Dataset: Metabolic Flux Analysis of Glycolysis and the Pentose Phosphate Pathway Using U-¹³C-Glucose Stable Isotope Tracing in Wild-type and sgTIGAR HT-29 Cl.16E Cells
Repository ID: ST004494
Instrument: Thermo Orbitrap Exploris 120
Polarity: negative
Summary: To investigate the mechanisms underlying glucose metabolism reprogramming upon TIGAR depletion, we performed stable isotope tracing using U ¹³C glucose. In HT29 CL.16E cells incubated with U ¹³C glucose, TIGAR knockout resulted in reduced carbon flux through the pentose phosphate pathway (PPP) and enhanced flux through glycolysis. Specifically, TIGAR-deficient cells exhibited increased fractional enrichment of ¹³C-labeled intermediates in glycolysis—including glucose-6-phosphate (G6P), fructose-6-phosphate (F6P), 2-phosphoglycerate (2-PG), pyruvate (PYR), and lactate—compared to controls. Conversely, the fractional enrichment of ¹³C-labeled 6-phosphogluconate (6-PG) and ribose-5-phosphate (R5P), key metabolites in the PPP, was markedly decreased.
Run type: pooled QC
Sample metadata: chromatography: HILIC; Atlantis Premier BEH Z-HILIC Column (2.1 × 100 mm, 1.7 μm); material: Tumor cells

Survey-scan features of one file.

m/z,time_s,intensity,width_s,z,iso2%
974.3439,361,3.1e5,3,-,-
424.9768,361,2.2e5,4,-,-
484.9853,361,2.0e5,3,1,-
769.1270,361,1.8e5,3,-,-
608.2120,361,1.6e6,4,1,5
791.2781,361,1.0e6,4,1,8
113.0155,361,9.3e5,1,-,-
112.0517,361,8.8e5,4,-,-
128.0353,361,7.6e5,2,1,-
646.1678,361,7.1e5,5,1,-
280.0356,361,6.9e5,6,-,-
813.2604,361,6.8e5,4,1,10
197.0398,361,6.2e5,7,-,-
159.0775,361,4.0e5,2,-,-
87.0087,361,3.9e5,11,-,-
996.3259,361,2.5e5,4,1,-
116.0717,361,2.4e5,43,-,-
425.1459,361,2.2e5,4,1,-
895.2632,361,1.8e5,5,-,-
690.2163,361,1.9e5,5,1,-
1012.2993,361,1.8e5,4,-,-
136.0243,362,1.6e6,2,-,-
630.1939,362,1.0e6,5,-,-
117.0104,362,5.4e5,4,1,-
116.0070,362,4.6e5,6,-,-
154.0622,362,4.1e5,4,-,-
209.0303,362,2.5e5,5,-,-
548.1910,362,2.3e5,3,-,-
137.0277,362,6.8e5,6,-,-
72.9931,362,4.5e5,8,-,-
119.0171,362,2.8e5,10,-,-
319.0436,362,3.9e5,3,1,-
134.0176,363,1.1e6,1,-,-
175.0360,363,1.1e6,2,1,-
246.0731,363,7.2e5,2,1,-
480.9820,363,4.6e5,3,1,-
631.1976,363,1.9e5,5,-,-
146.0459,363,1.8e5,5,-,-
112.0517,363,7.8e5,5,-,-
154.0622,363,5.6e5,2,-,-
728.1710,363,3.3e5,5,-,-
545.1049,363,3.0e5,8,1,-
562.9724,363,2.6e5,3,1,-
195.0510,363,1.9e5,5,-,-
136.0243,364,1.1e6,3,-,-
712.1972,364,4.5e5,6,-,-
134.0176,364,9.4e5,3,-,-
529.1310,364,5.4e5,8,-,-
114.0561,364,2.8e5,2,-,-
203.0231,364,2.6e5,17,-,-
178.9727,364,2.4e5,5,-,-
750.1531,364,2.4e5,7,-,-
154.0622,364,6.0e5,3,-,-
567.0868,364,2.8e5,6,-,-
71.0139,365,1.2e6,5,-,-
118.0510,365,2.5e5,8,-,-
204.9883,365,2.1e5,9,-,-
551.1130,365,2.2e5,5,-,-
482.1021,366,2.0e5,3,1,-
136.0243,366,9.3e5,1,-,-
113.0155,366,4.9e5,2,-,-
364.0820,366,2.6e5,2,1,-
306.0766,366,1.9e5,10,-,-
489.9936,366,3.2e5,3,1,-
117.0104,366,3.1e5,3,-,-
571.9841,367,1.9e5,3,1,-
141.0170,367,1.7e6,6,-,-
115.0222,367,4.2e5,2,-,-
319.0436,367,2.7e5,2,1,-
199.0013,368,2.5e5,3,-,-
378.9812,368,2.1e5,2,-,-
146.9660,368,1.9e5,3,-,-
349.0541,368,5.4e5,2,1,-
203.0230,368,2.3e5,3,-,-
115.0222,368,9.6e5,1,-,-
112.0517,368,6.9e5,1,-,-
236.9880,368,4.3e5,8,-,-
113.0155,368,1.4e6,2,-,-
439.0963,368,1.3e6,3,1,9
112.0122,368,1.2e6,2,-,-
197.0399,368,9.7e5,2,1,-
513.0967,368,9.4e5,2,1,9
114.0189,368,9.0e5,2,-,-
116.0256,368,5.2e5,2,-,-
175.0159,368,3.7e5,2,1,-
173.0092,368,3.0e5,2,-,-
378.9718,368,2.1e5,2,-,-
174.9372,368,1.9e5,1,-,-
275.0079,369,7.9e5,1,1,-
216.9094,369,7.7e5,1,-,-
356.9898,369,7.0e5,1,-,-
134.8947,369,5.0e5,3,-,-
98.9643,369,3.6e5,1,-,-
537.0637,369,2.5e5,2,1,-
79.9573,369,2.4e5,1,-,-
168.9893,369,7.7e5,13,-,-
377.9936,369,6.2e5,2,-,-
295.8936,369,2.7e5,2,-,-
118.9421,369,2.1e5,3,-,-
196.9233,370,1.8e6,2,-,-
179.8826,370,1.2e6,2,-,-
116.9286,370,7.5e5,10,-,-
97.9595,370,5.7e5,2,-,-
176.9169,370,5.4e5,2,-,-
456.8080,370,4.9e5,2,-,-
336.8589,370,4.7e5,2,-,-
617.8917,370,4.2e5,2,-,-
195.9268,370,3.7e5,2,-,-
196.9317,370,3.5e5,2,-,-
260.8395,370,2.7e5,2,-,-
261.8349,370,2.7e5,1,-,-
737.8416,370,2.5e5,2,-,-
497.9428,370,2.4e5,2,-,-
519.9243,370,2.3e5,2,-,-
218.9052,370,2.0e5,2,-,-
576.7571,370,1.9e5,2,-,-
639.8730,370,1.8e5,2,-,-
196.8853,370,1.1e6,2,-,-
393.0106,370,6.2e5,3,-,-
134.8947,370,6.1e5,3,-,-
203.0866,370,5.0e5,2,-,-
358.8407,370,2.4e5,2,-,-
236.8837,370,2.3e5,2,-,-
136.8917,370,2.2e5,6,-,-
260.8733,370,2.1e5,3,-,-
174.9374,370,1.2e6,2,-,-
523.0480,370,2.1e5,2,1,-
78.9590,371,1.6e6,2,-,-
243.0180,371,1.1e6,2,1,-
252.9147,371,2.7e5,2,-,-
708.0237,371,2.5e5,2,-,-
299.0069,371,2.3e5,1,-,-
113.0155,371,1.3e6,1,-,-
114.0188,371,8.6e5,2,-,-
294.9935,371,5.3e5,1,-,-
297.0002,371,5.1e5,2,1,-
196.8948,371,4.1e5,2,-,-
200.9451,371,3.7e5,3,-,-
610.0569,371,3.0e5,3,-,-
128.0354,371,2.7e5,7,-,-
300.0103,371,2.2e5,1,1,-
112.0122,371,1.3e6,1,-,-
197.0398,371,1.1e6,1,-,-
115.0222,371,9.8e5,1,-,-
168.9894,371,7.9e5,4,-,-
236.9880,371,6.0e5,1,-,-
116.0256,371,5.1e5,1,-,-
146.0459,371,4.5e5,1,-,-
175.0158,371,3.4e5,1,-,-
173.0091,371,3.2e5,1,-,-
87.0087,371,3.1e5,2,-,-
137.0277,371,2.2e5,4,-,-
146.9660,371,1.9e5,1,-,-
112.0128,372,3.6e5,2,-,-
146.9660,372,5.3e5,2,-,-
282.9577,372,2.0e5,3,-,-
154.0622,372,1.9e5,2,-,-
330.9602,372,1.8e5,3,-,-
203.0230,373,2.8e5,3,-,-
194.9058,373,1.2e6,4,-,-
211.0013,373,1.1e6,4,-,-
194.0297,373,6.7e5,1,-,-
447.0626,373,2.8e5,3,1,-
308.9783,374,6.3e5,4,-,-
241.0595,374,3.1e5,3,-,-
196.8949,374,4.5e5,8,-,-
647.9159,374,3.7e5,9,-,-
196.0365,374,1.7e6,2,-,-
275.0079,374,3.5e5,2,-,-
712.0256,374,2.0e5,4,-,-
226.9419,374,1.9e5,2,-,-
197.0398,374,6.6e5,2,-,-
262.9630,374,2.9e5,2,-,-
244.9524,374,2.9e5,2,-,-
166.9751,374,2.8e5,2,-,-
96.9601,375,1.4e6,2,-,-
96.9696,375,1.4e6,7,-,-
236.0234,375,1.3e6,3,-,-
712.1611,375,7.5e5,2,1,-
539.9484,375,5.0e5,4,-,-
511.0052,375,4.8e5,3,1,17
218.0129,375,3.4e5,4,-,-
689.0544,375,3.0e5,4,-,-
794.4413,375,2.8e5,3,-,-
592.9960,375,2.4e5,3,1,-
852.4212,375,2.2e5,3,2,-
888.2645,375,2.1e5,3,3,-
711.0225,375,6.1e5,4,-,-
545.9684,375,5.8e5,4,1,-
278.8717,375,3.4e5,4,-,-
543.9445,375,3.1e5,8,-,-
304.4705,375,2.9e5,3,2,-
296.8822,375,2.8e5,3,-,-
577.4469,375,2.4e5,2,2,-
135.0442,375,2.4e5,2,-,-
591.9812,375,2.0e5,3,-,-
115.0037,375,1.2e6,4,-,-
803.4335,375,8.3e5,4,1,25
1034.9529,375,8.1e5,4,1,30
562.9059,375,5.3e5,5,-,-
508.0114,375,4.7e5,2,1,-
607.9243,375,4.5e5,4,1,-
312.4638,375,3.3e5,3,2,-
235.9736,375,3.0e5,5,-,-
800.4331,375,3.0e5,2,1,-
447.9915,375,2.9e5,3,-,-
265.1479,375,2.8e5,3,-,-
815.4245,375,2.7e5,2,-,-
545.4321,375,2.5e5,3,2,-
293.4587,375,2.2e5,3,-,-
841.4311,375,2.1e5,4,2,-
293.4859,375,1.9e5,3,-,-
550.4405,375,1.8e5,4,-,-
704.9461,375,1.8e5,2,-,-
551.9373,375,1.8e5,4,-,-
792.4435,375,1.7e6,3,2,-
202.0788,375,1.5e6,5,1,-
202.0263,375,1.1e6,4,-,-
203.0866,375,1.1e6,4,-,-
113.0155,375,9.2e5,3,-,-
466.0021,375,8.8e5,4,1,22
625.9348,375,7.7e5,6,-,-
197.0398,375,7.5e5,2,-,-
565.9551,375,6.0e5,3,-,-
669.9696,375,3.4e5,3,1,-
1046.4412,375,3.0e5,3,2,-
284.9782,375,2.7e5,3,-,-
302.4639,375,2.3e5,4,2,-
260.8608,375,2.2e5,4,-,-
881.6030,375,1.9e5,3,3,-
538.9482,376,1.1e6,4,2,-
590.9800,376,5.9e5,4,-,-
272.4806,376,3.7e5,2,-,-
264.9756,376,3.3e5,3,-,-
842.4306,376,3.2e5,2,-,-
576.9460,376,2.9e5,3,-,-
311.4693,376,2.7e5,2,-,-
1012.9837,376,1.8e5,4,-,-
803.9340,376,7.2e5,4,1,-
793.9426,376,5.4e5,4,1,24
203.0296,376,3.0e5,3,-,-
508.9966,376,2.0e5,5,-,-
561.9080,376,2.0e5,4,-,-
549.9398,376,1.4e6,6,1,-
346.0558,376,3.6e5,5,-,-
631.9422,376,3.3e5,9,-,-
1045.9407,376,3.2e5,3,-,-
101.0608,376,2.9e5,100,-,-
535.9477,376,2.6e5,4,2,-
546.9364,376,2.4e5,5,2,-
540.4495,376,2.2e5,2,2,-
626.9368,376,2.2e5,4,1,-
800.9334,376,2.1e5,4,-,-
408.0115,376,1.9e5,3,-,-
217.0030,377,1.4e6,8,-,-
345.0088,377,4.5e5,7,-,-
135.0209,377,2.3e5,1,-,-
889.2642,377,1.9e5,3,-,-
815.9252,377,1.8e5,3,-,-
814.4258,377,4.5e5,5,2,-
881.2713,377,2.8e5,4,-,-
811.4217,377,2.2e5,5,2,-
603.9565,377,3.1e5,7,-,-
481.0003,377,3.1e5,12,-,-
691.9645,377,3.0e5,9,-,-
194.0298,377,9.3e5,4,-,-
168.9894,378,8.8e5,7,-,-
741.5053,378,2.3e5,3,2,-
135.0209,378,2.2e5,2,-,-
1005.4910,378,2.1e5,4,2,-
280.9494,378,2.1e5,4,-,-
994.5001,378,1.9e5,5,2,-
78.9590,378,1.8e6,2,-,-
113.0155,378,1.2e6,4,-,-
751.9956,378,3.2e5,3,2,-
114.0188,379,8.2e5,6,-,-
476.5193,379,6.9e5,4,2,-
89.0244,379,3.7e5,15,-,-
954.0522,379,3.7e5,4,1,36
762.9867,379,3.1e5,3,2,-
730.0170,379,2.8e5,3,2,-
487.5106,379,2.5e5,3,2,-
304.0609,379,4.2e5,4,-,-
741.0054,379,3.8e5,3,1,-
976.0311,379,2.8e5,3,1,32
320.0559,379,2.1e5,2,-,-
254.9912,379,1.6e6,2,1,-
447.0626,379,1.6e6,4,1,8
112.0122,379,1.2e6,12,-,-
115.0222,379,8.6e5,7,-,-
113.0357,379,4.2e5,3,-,-
175.0158,379,3.7e5,5,-,-
88.0404,379,3.6e5,11,-,-
272.0888,379,3.1e5,3,-,-
185.0568,379,2.9e5,2,-,-
132.0304,379,2.6e5,3,-,-
498.5012,379,2.1e5,3,2,-
437.9915,379,2.0e5,2,-,-
247.0572,380,1.5e6,3,1,-
113.0155,380,1.2e6,2,-,-
197.0399,380,9.6e5,8,-,-
184.9857,380,7.5e5,1,-,-
932.0762,380,2.8e5,3,1,22
346.9824,380,2.0e5,3,-,-
360.0482,380,1.9e5,3,-,-
116.0256,380,5.2e5,10,-,-
469.0445,380,4.6e5,5,1,-
112.0516,381,6.8e5,1,-,-
78.9590,381,1.3e6,4,-,-
116.9285,381,4.2e5,1,-,-
226.9419,381,2.7e5,3,-,-
284.9109,381,2.4e5,3,-,-
88.9880,381,5.6e5,3,-,-
650.1556,381,2.3e5,3,1,-
184.9857,381,1.3e6,3,1,-
173.0091,381,4.6e5,4,-,-
631.9569,381,1.8e5,4,-,-
303.0834,382,1.6e6,4,1,-
549.9524,382,6.5e5,7,-,-
96.9696,382,1.0e6,3,-,-
135.0210,382,3.2e5,11,-,-
288.9497,382,3.1e5,8,-,-
128.0353,382,2.8e5,13,-,-
317.0991,382,9.0e5,3,1,-
275.0174,382,1.1e6,4,1,-
85.0295,382,2.3e5,5,-,-
134.8947,383,4.4e5,5,-,-
96.9696,383,9.8e5,3,-,-
88.9880,383,6.6e5,3,-,-
129.0194,383,3.2e5,6,-,-
74.0248,383,2.1e5,6,-,-
236.9880,383,3.2e5,9,-,-
175.0158,383,3.0e5,2,-,-
243.0623,384,2.8e5,5,-,-
731.1118,384,2.3e5,2,-,-
376.0432,384,1.7e6,2,1,5
115.0037,384,1.1e6,2,-,-
398.0251,384,7.8e5,2,1,5
297.0001,384,3.7e5,6,-,-
171.9106,384,3.4e5,6,-,-
85.0295,384,3.0e5,5,-,-
753.0939,384,2.0e5,2,1,-
293.9971,384,1.8e5,3,-,-
275.0885,384,8.4e5,2,1,-
294.9934,384,6.3e5,5,-,-
480.0283,384,2.2e5,2,-,-
775.0760,384,1.9e5,2,1,-
168.9894,384,8.0e5,2,1,-
115.0222,384,7.4e5,2,-,-
271.0572,385,1.1e6,3,1,-
289.0678,385,2.8e5,3,-,-
115.0037,385,9.4e5,4,-,-
134.8947,385,4.4e5,2,-,-
146.9660,385,3.1e5,1,-,-
402.0109,385,1.3e6,3,1,3
96.9696,385,6.5e5,4,-,-
112.0517,385,6.2e5,3,-,-
423.9930,385,1.9e5,4,-,-
604.0700,386,1.4e6,3,1,5
195.9058,386,2.7e5,9,-,-
626.0519,386,2.6e5,3,1,-
194.9058,386,1.7e6,4,-,-
116.9286,386,8.4e5,9,-,-
272.8832,386,2.8e5,4,-,-
141.0170,386,1.8e6,1,-,-
146.9660,387,7.0e5,3,-,-
141.0170,387,1.8e6,2,-,-
282.9578,387,1.9e5,7,-,-
88.9880,387,3.9e5,5,-,-
96.9696,388,6.0e5,1,-,-
663.9842,388,2.1e5,3,-,-
112.0517,388,6.1e5,2,-,-
143.9915,388,2.3e5,6,-,-
620.0202,388,1.5e6,3,1,4
764.0503,388,1.1e6,3,1,7
82.4526,388,2.0e5,2,-,-
115.0037,389,7.6e5,2,-,-
168.9894,389,7.7e5,5,-,-
192.0231,390,1.5e6,1,-,-
173.0092,390,1.5e6,2,-,-
87.0087,390,9.6e5,2,-,-
130.9986,390,2.8e5,2,-,-
195.0332,390,1.6e6,2,-,-
115.0222,390,6.6e5,3,-,-
632.0951,391,2.4e5,3,1,-
129.0194,391,1.3e6,2,-,-
197.0398,391,7.9e5,2,-,-
175.0158,391,3.2e5,4,-,-
610.1130,391,1.3e6,4,-,-
168.9894,391,8.2e5,2,-,-
372.9707,391,7.3e5,2,-,-
130.9986,391,6.2e5,3,-,-
304.5529,391,3.4e5,4,2,-
217.0161,391,2.7e5,4,-,-
203.0230,391,2.4e5,2,-,-
273.9423,391,2.4e5,3,-,-
337.0405,391,1.3e6,4,-,-
293.9971,391,1.3e6,4,-,-
113.0155,391,1.0e6,2,-,-
193.0239,391,7.3e5,1,-,-
